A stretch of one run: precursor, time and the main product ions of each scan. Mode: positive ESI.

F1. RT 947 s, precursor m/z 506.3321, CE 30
strong (>30%): 88.1121 177.0965 186.1711
medium (5-30%): 55.0829

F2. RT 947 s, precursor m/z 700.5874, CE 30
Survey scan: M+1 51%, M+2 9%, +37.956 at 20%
strong (>30%): 222.9008 330.9925 331.1028 344.0801 691.5087

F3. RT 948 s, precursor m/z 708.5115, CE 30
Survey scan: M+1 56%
strong (>30%): 495.2650 551.3287 607.3937 663.4561
medium (5-30%): 81.1146 101.9062 498.0642 597.6192

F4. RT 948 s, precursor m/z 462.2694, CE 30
strong (>30%): 60.3670 88.1119 97.0646 219.0511

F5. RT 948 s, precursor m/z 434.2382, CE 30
strong (>30%): 88.1120 167.1421 225.1389 226.0046 236.0838 272.0861 283.3490 310.9594

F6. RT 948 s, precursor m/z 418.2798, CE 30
strong (>30%): 85.0652 88.1119 100.0511 106.1345

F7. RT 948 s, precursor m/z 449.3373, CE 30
strong (>30%): 59.0603
medium (5-30%): 88.1114 171.6270

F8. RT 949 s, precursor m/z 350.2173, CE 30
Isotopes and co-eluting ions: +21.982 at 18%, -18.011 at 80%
strong (>30%): 51.0705 136.2351 152.2734

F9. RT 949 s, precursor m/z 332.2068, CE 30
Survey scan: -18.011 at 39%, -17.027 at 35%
strong (>30%): 160.6068 258.0287 273.4789

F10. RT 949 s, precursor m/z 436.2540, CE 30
strong (>30%): 149.0230
medium (5-30%): 60.7279 63.0344 79.5145 127.7604 167.0340

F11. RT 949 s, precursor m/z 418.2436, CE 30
strong (>30%): 88.1120 246.2577 310.0392 409.1919 409.4691

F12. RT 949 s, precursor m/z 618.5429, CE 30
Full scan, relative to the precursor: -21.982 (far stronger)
strong (>30%): 81.0585 81.0698 95.0856 99.0442 245.0541

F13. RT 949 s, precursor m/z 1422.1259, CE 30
strong (>30%): 551.5408 589.5550
medium (5-30%): 524.8909 571.9268 590.5527 765.6821 795.3344

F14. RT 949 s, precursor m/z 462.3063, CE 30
strong (>30%): 59.0604 88.1120 134.8383 405.8889 416.7377

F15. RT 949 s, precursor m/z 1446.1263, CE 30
strong (>30%): 339.2903 589.5564 590.5585
medium (5-30%): 167.0975 184.0738 295.9818 340.2926 378.2752 695.1443 1333.9030

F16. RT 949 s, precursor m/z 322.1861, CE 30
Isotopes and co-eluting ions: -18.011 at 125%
strong (>30%): 51.0368 89.9886 111.1487 171.2079 211.8737

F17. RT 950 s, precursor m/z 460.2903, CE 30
strong (>30%): 88.1117 102.1276 119.0857 159.0655 267.9607 343.6830 383.3144

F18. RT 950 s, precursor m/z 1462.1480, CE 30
strong (>30%): 339.2893 605.5505 606.5536
medium (5-30%): 184.0731 340.2899 378.2749 379.2820 607.5580
weak (<5%): 209.7582 265.2527 293.2847 307.2942 341.3109 362.1261 526.9006 605.6789 1113.0129 1176.2631

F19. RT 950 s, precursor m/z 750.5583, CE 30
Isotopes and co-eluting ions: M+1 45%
strong (>30%): 88.1119
medium (5-30%): 104.0508 111.8607 437.2437 583.4163 607.5623 608.5624 609.5601

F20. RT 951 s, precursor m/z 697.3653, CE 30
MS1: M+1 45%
strong (>30%): 92.8592 93.8715 96.1028 105.9056 112.9391 127.1616 167.0264 170.0213 173.1220 175.1664 183.9707 187.2025 205.9702 217.9608 218.7756 225.2668 246.7507 259.9439 265.2780 272.9511 278.9767 316.1347 369.3723 384.1231 424.2721 425.2268 425.8057 431.8042 433.1473 446.8349 472.0692 502.3185 528.6218 528.7166 639.9932 644.8250

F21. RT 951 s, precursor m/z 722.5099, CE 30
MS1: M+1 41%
strong (>30%): 116.1041 170.1408 325.0078 361.7459

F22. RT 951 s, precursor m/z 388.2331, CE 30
strong (>30%): 56.2106 74.5136 75.7106 88.1119 96.2461

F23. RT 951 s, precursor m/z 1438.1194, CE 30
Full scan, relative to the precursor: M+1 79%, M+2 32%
strong (>30%): 551.5441 605.5526
medium (5-30%): 177.8022 399.8887

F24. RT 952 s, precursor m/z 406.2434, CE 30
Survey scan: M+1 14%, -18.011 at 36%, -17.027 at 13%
strong (>30%): 83.5753 99.4129 189.8001

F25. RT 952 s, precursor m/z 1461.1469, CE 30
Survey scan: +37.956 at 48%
strong (>30%): 339.2885 605.5508
medium (5-30%): 184.0738 262.1325 496.8203 589.5531 590.5620

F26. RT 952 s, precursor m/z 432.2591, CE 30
strong (>30%): 51.3959 60.6066 88.1122 123.0794 180.8277

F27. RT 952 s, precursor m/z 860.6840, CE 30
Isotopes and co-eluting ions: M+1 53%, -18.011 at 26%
strong (>30%): 184.0729
medium (5-30%): 198.5690 319.5717 618.7792

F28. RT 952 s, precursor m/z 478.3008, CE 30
strong (>30%): 88.1120
medium (5-30%): 52.6099 53.2532 63.4405 66.5573 125.3500 182.5701

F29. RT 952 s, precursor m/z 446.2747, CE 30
strong (>30%): 88.1119 103.1375

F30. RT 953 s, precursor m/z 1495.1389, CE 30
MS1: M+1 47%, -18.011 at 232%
strong (>30%): 184.0732 605.5513 606.5538 607.5617
medium (5-30%): 173.8475 253.0420 311.0648 583.6183 955.3301

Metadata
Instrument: Thermo Orbitrap ID-X Tribrid
Method: positive mode lipidomics, C18
Run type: pooled QC
This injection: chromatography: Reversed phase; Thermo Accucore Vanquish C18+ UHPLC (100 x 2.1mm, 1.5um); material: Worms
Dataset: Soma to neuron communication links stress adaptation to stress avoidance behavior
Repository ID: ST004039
